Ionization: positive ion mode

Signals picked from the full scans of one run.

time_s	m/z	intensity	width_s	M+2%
925	815.485	5.6e1	3	-
925	385.355	5.1e1	9	-
926	598.533	1.6e2	9	-
926	585.509	1.3e2	13	-
926	500.425	1.1e2	5	-
926	513.425	9.0e1	8	-
926	698.624	8.9e1	6	-
926	638.558	8.7e1	8	-
926	458.472	8.4e1	34	-
926	687.658	5.3e1	6	-
926	245.885	5.3e1	10	-
926	678.262	4.0e1	19	-
926	593.584	1.7e2	27	-
926	631.602	1.1e2	11	-
926	284.920	1.1e2	16	-
926	499.407	1.0e2	11	-
926	472.486	1.0e2	20	-
926	542.565	9.3e1	5	-
926	651.666	9.0e1	4	-
926	746.554	9.0e1	10	-
926	716.553	5.8e1	13	-
926	241.894	5.2e1	15	-
927	484.391	1.7e2	56	-
927	581.578	1.6e2	4	-
927	635.631	1.2e2	10	-
927	647.630	1.1e2	29	-
927	678.671	9.9e1	4	-
927	822.538	8.8e1	10	-
927	569.480	8.7e1	8	-
927	494.818	5.6e1	10	-
927	517.461	1.6e2	16	-
927	607.604	1.5e2	8	-
927	472.491	8.2e1	11	-
927	414.406	7.3e1	23	-
927	444.357	5.9e1	10	-
927	714.690	5.7e1	9	-
927	156.995	4.4e1	4	-
928	598.541	2.0e2	5	-
928	440.427	1.9e2	4	-
928	656.604	1.4e2	7	-
928	623.624	1.2e2	24	-
928	498.402	1.2e2	32	-
928	684.630	1.1e2	10	-
928	486.501	1.0e2	8	-
928	569.593	8.6e1	8	-
928	284.914	8.6e1	5	-
928	696.635	7.2e1	3	-
928	113.973	6.3e1	9	-
928	357.271	5.4e1	8	-
928	341.931	5.2e1	5	-
928	795.567	4.9e1	5	-
928	701.677	4.0e1	6	-
928	467.440	1.8e2	11	-
928	650.660	1.6e2	8	-
928	271.284	1.5e2	4	-
928	640.582	1.2e2	12	-
928	654.598	1.1e2	6	-
928	512.409	1.0e2	9	-
928	581.433	7.3e1	3	-
928	783.464	7.0e1	2	-
928	413.389	5.9e1	4	-
928	313.916	5.7e1	3	-
928	339.275	5.5e1	5	-
928	383.347	5.0e1	4	-
929	642.589	1.5e2	13	-
929	557.490	1.5e2	21	-
929	778.510	1.1e2	4	-
929	615.568	9.1e1	13	-
929	761.484	7.4e1	4	-
929	692.715	5.3e1	4	-
930	451.405	1.4e2	7	-
930	670.621	1.3e2	15	-
930	271.280	1.2e2	7	-
930	568.478	9.9e1	5	-
930	611.632	9.8e1	10	-
930	335.284	9.2e1	15	-
930	597.611	9.0e1	3	-
930	666.678	7.8e1	5	-
930	722.669	6.6e1	4	-
930	444.459	6.5e1	9	-
930	382.350	5.3e1	4	-
930	700.545	5.1e1	5	-
930	430.345	3.9e1	5	-
930	462.410	1.8e2	16	-
930	440.363	1.5e2	10	-
930	141.990	1.3e2	6	-
930	582.488	1.2e2	8	-
930	500.518	1.2e2	30	-
930	486.403	1.1e2	17	-
930	501.414	1.0e2	5	-
930	639.671	6.6e1	9	-
930	726.669	6.0e1	7	-
930	689.679	5.4e1	15	-
930	652.564	5.4e1	4	-
930	418.342	5.4e1	3	-
931	571.499	1.5e2	12	-
931	423.368	1.4e2	10	-
931	471.477	1.2e2	42	-
931	663.662	8.4e1	13	-
931	407.342	7.0e1	13	-
931	415.312	5.3e1	10	-
931	539.419	4.3e1	6	-
931	438.399	2.0e2	3	-
931	186.986	1.6e2	40	-
931	517.457	1.5e2	39	-
931	652.662	1.1e2	4	-
931	380.337	6.9e1	5	-
931	429.322	5.0e1	5	-
931	703.670	4.7e1	7	-
931	691.700	4.5e1	6	-
931	453.799	4.5e1	4	-
932	408.369	1.1e2	12	-
932	420.361	9.2e1	17	-
932	659.630	8.3e1	10	-
932	427.410	7.7e1	8	-
932	413.380	7.2e1	5	-
932	673.648	7.0e1	6	-
932	746.574	6.7e1	3	-
932	823.542	5.7e1	3	-
932	270.283	5.2e1	6	-
932	543.569	4.4e1	3	-
932	424.385	1.8e2	21	-
932	436.393	1.6e2	27	-
932	637.637	1.2e2	12	-
932	676.670	1.2e2	12	-
932	439.402	1.2e2	8	-
932	680.652	1.0e2	5	-
932	500.527	1.0e2	5	-
932	528.557	9.5e1	16	-
932	790.594	6.1e1	21	-
933	624.641	1.8e2	10	-
933	543.471	1.4e2	10	-
933	554.467	1.1e2	5	-
933	643.589	9.7e1	9	-
933	555.467	8.3e1	14	-
933	687.651	7.3e1	7	-
933	414.410	6.3e1	5	-
933	729.687	4.6e1	4	-
933	418.354	4.5e1	4	-
933	334.312	4.0e1	5	-
933	484.385	1.7e2	6	-
933	609.610	1.6e2	15	-
933	487.393	1.2e2	5	-
933	439.407	1.2e2	6	-
933	431.338	6.6e1	5	-
933	430.444	4.8e1	13	-
933	697.631	4.8e1	8	-
933	361.268	4.6e1	5	-
934	467.442	1.8e2	7	-
934	488.427	1.6e2	37	-
934	398.376	7.1e1	33	-
934	706.709	5.9e1	4	-
934	694.620	5.7e1	4	-
934	659.502	5.2e1	6	-
934	678.262	4.2e1	4	-
934	405.330	4.1e1	3	-
934	595.597	1.6e2	23	-
934	463.410	1.4e2	4	-
934	489.423	1.4e2	9	-
934	440.428	1.4e2	5	-
934	445.348	1.3e2	8	-
934	671.607	7.6e1	6	-
934	427.397	7.3e1	3	-
934	393.333	5.2e1	5	-
934	747.566	4.9e1	3	-
935	583.603	1.1e2	5	-
935	596.513	1.0e2	4	-
935	690.682	1.0e2	13	-
935	569.488	9.4e1	4	-
935	692.700	8.7e1	6	-
935	665.676	7.3e1	6	-
935	415.306	5.6e1	4	-
935	245.890	5.1e1	20	-
935	678.678	1.1e2	10	-
935	419.340	9.7e1	21	-
935	682.627	9.4e1	12	-
935	700.676	8.4e1	8	-
935	669.604	6.0e1	5	-
935	369.329	3.9e1	5	-
936	465.425	2.0e2	65	-
936	612.552	1.9e2	13	-
936	531.473	1.9e2	25	-
936	543.465	1.4e2	3	-
936	409.356	1.0e2	7	-
936	542.575	1.0e2	7	-
936	412.393	8.4e1	17	-
936	599.419	7.8e1	6	-
936	142.994	6.7e1	6	-
936	361.258	4.3e1	4	-
936	501.527	4.1e1	5	-
936	513.526	1.7e2	9	-
936	658.624	1.6e2	15	-
936	674.655	1.4e2	16	-
936	501.423	1.1e2	8	-
936	472.391	8.5e1	11	-
936	444.366	6.4e1	4	-
936	570.611	5.7e1	5	-
937	587.529	1.5e2	9	-
937	686.649	1.1e2	5	-
937	641.578	9.2e1	3	-
937	541.445	8.7e1	11	-
937	407.345	8.6e1	16	-
937	625.536	8.4e1	6	-
937	365.287	7.1e1	4	-
937	430.437	5.3e1	4	-
937	375.277	5.2e1	9	-
937	618.429	5.1e1	4	-
937	716.541	4.1e1	3	-
937	638.660	1.6e2	7	-
937	461.389	1.4e2	18	-
937	625.653	1.0e2	8	-
937	427.406	8.8e1	4	-
937	597.504	7.8e1	5	-
937	810.542	7.7e1	4	-
937	458.478	6.9e1	4	-
937	352.308	5.2e1	5	-
937	633.426	5.2e1	4	-
937	400.390	5.0e1	6	-
937	378.321	4.7e1	7	-
937	711.632	4.5e1	5	-
938	542.469	2.1e2	39	-
938	650.658	1.8e2	5	-
938	448.392	1.5e2	15	-
938	434.378	1.2e2	24	-
938	663.657	1.1e2	11	-
938	513.416	1.1e2	16	-
938	629.585	9.9e1	4	-
938	702.689	8.0e1	21	-
938	457.359	7.9e1	10	-
938	666.692	7.6e1	5	-
938	616.454	7.1e1	7	-
938	653.681	5.0e1	5	-
938	701.681	4.0e1	2	-
938	623.627	1.6e2	7	-
938	670.615	1.3e2	7	-
938	613.556	1.3e2	11	-
938	684.637	1.2e2	3	-
938	556.581	1.0e2	8	-
938	284.917	8.9e1	12	-
938	822.532	7.2e1	5	-
938	415.312	5.2e1	5	-
939	658.632	1.7e2	9	-
939	585.507	1.3e2	4	-
939	454.369	9.6e1	4	-
939	627.568	9.6e1	5	-
939	339.349	5.0e1	4	-
939	381.333	4.1e1	4	-
939	517.452	1.7e2	6	-
939	423.370	1.6e2	6	-
939	640.577	1.3e2	8	-
939	486.505	1.1e2	45	-
939	540.441	9.9e1	4	-
940	477.428	1.6e2	5	-
940	609.615	1.4e2	2	-
940	668.621	1.1e2	6	-
940	473.385	1.1e2	8	-
940	696.645	8.9e1	5	-
940	420.367	8.5e1	3	-
940	458.376	7.5e1	4	-
940	569.486	7.4e1	2	-
940	716.700	6.8e1	17	-
940	367.317	4.6e1	3	-
940	338.347	1.7e2	16	-
940	631.594	1.2e2	15	-
940	645.619	1.1e2	5	-
940	554.460	9.7e1	5	-
940	704.693	7.9e1	10	-
940	920.712	5.0e1	6	-
940	685.644	5.0e1	5	-
940	270.283	4.4e1	3	-
940	395.229	4.4e1	6	-
940	286.914	4.4e1	11	-
941	585.522	1.5e2	12	-
941	654.598	1.2e2	11	-
941	527.438	1.2e2	15	-
941	141.990	1.1e2	15	-
941	673.639	8.0e1	12	-
941	702.683	7.8e1	5	-
941	679.691	6.8e1	19	-
941	680.703	6.8e1	4	-
941	415.305	6.4e1	3	-
941	354.297	6.3e1	5	-
941	182.975	2.0e2	16	-
941	467.434	1.9e2	4	-
941	652.668	1.4e2	19	-
941	569.583	1.2e2	7	-
941	643.597	9.8e1	4	-
941	384.357	8.5e1	8	-
941	726.648	7.7e1	6	-
941	652.562	7.0e1	6	-
941	413.393	6.5e1	7	-
941	145.963	6.1e1	9	-
941	385.351	5.8e1	11	-
941	341.932	5.3e1	10	-
941	758.592	5.2e1	4	-
941	430.447	5.0e1	3	-
942	656.599	1.8e2	4	-
942	513.519	1.7e2	10	-
942	526.433	1.6e2	21	-
942	596.515	9.5e1	5	-
942	746.578	7.9e1	9	-
942	668.296	7.5e1	5	-
942	703.552	7.2e1	8	-
942	382.352	5.5e1	4	-
942	691.691	5.5e1	6	-
942	661.492	4.7e1	6	-
942	158.970	4.5e1	5	-
942	445.342	1.6e2	13	-
942	514.440	1.4e2	31	-
942	686.646	1.3e2	4	-
942	659.625	1.0e2	10	-
942	401.299	9.8e1	5	-
942	527.426	9.4e1	3	-
942	672.533	6.4e1	5	-
943	582.502	1.3e2	8	-
943	629.574	1.2e2	10	-
943	555.468	9.7e1	7	-
943	443.342	8.5e1	15	-
943	399.370	7.2e1	6	-
943	529.563	5.3e1	5	-
943	442.347	4.6e1	2	-
943	241.889	4.3e1	7	-
943	637.639	1.6e2	4	-
943	426.410	1.2e2	4	-
943	932.633	8.2e1	6	-
943	639.560	6.3e1	4	-
943	724.668	5.9e1	8	-
943	368.324	5.4e1	9	-
943	470.366	5.2e1	4	-
943	339.276	5.1e1	4	-
944	626.581	1.9e2	4	-
944	463.407	1.5e2	7	-
944	425.384	1.3e2	5	-
944	528.550	1.3e2	11	-
944	688.671	1.2e2	20	-
944	419.341	8.6e1	8	-
944	708.646	8.0e1	5	-
944	639.665	7.5e1	3	-
944	377.298	7.4e1	4	-
944	418.349	5.4e1	9	-
944	667.696	4.6e1	5	-
944	499.505	1.6e2	5	-
944	645.611	1.2e2	16	-
944	407.338	8.8e1	7	-
944	679.670	7.2e1	5	-
944	458.476	7.1e1	13	-
944	371.315	6.0e1	4	-
944	701.673	5.5e1	7	-
945	450.410	2.0e2	13	-
945	412.393	1.0e2	12	-
945	611.524	9.6e1	4	-
945	397.347	9.1e1	12	-
945	714.665	8.8e1	3	-
945	355.296	5.1e1	5	-
945	425.387	1.3e2	4	-
945	500.525	1.2e2	14	-
945	527.439	1.2e2	3	-
945	569.485	1.1e2	4	-
945	933.619	5.7e1	4	-
945	921.727	4.5e1	6	-
945	864.660	3.9e1	4	-
946	396.350	1.5e2	45	-
946	649.643	1.3e2	13	-
946	500.421	1.3e2	12	-
946	625.644	1.1e2	3	-
946	597.508	8.8e1	5	-
946	704.698	7.9e1	5	-
946	713.645	6.0e1	7	-
946	607.595	2.0e2	20	-
946	439.398	1.4e2	10	-
946	485.495	1.3e2	7	-
946	486.408	1.2e2	11	-
946	932.628	1.1e2	8	-
946	419.338	1.0e2	12	-
946	420.362	9.6e1	6	-
946	666.694	9.6e1	10	-
946	351.275	8.5e1	24	-
946	669.616	7.6e1	9	-
946	443.447	4.1e1	13	-
946	678.265	4.0e1	4	-
947	626.561	1.8e2	5	-
947	437.382	1.5e2	6	-
947	512.413	1.3e2	8	-
947	643.572	1.3e2	6	-
947	556.580	1.2e2	13	-
947	555.456	1.0e2	5	-
947	377.306	9.5e1	3	-
947	472.487	9.0e1	21	-
947	341.291	7.1e1	22	-
947	790.597	6.1e1	5	-
947	718.711	5.9e1	19	-
947	716.557	5.5e1	11	-
947	355.304	5.2e1	5	-
947	529.446	2.0e2	26	-
947	670.605	1.9e2	4	-
947	638.656	1.8e2	6	-
947	501.425	1.6e2	3	-
947	654.604	1.6e2	7	-
947	676.669	1.5e2	14	-
947	702.549	1.4e2	28	-
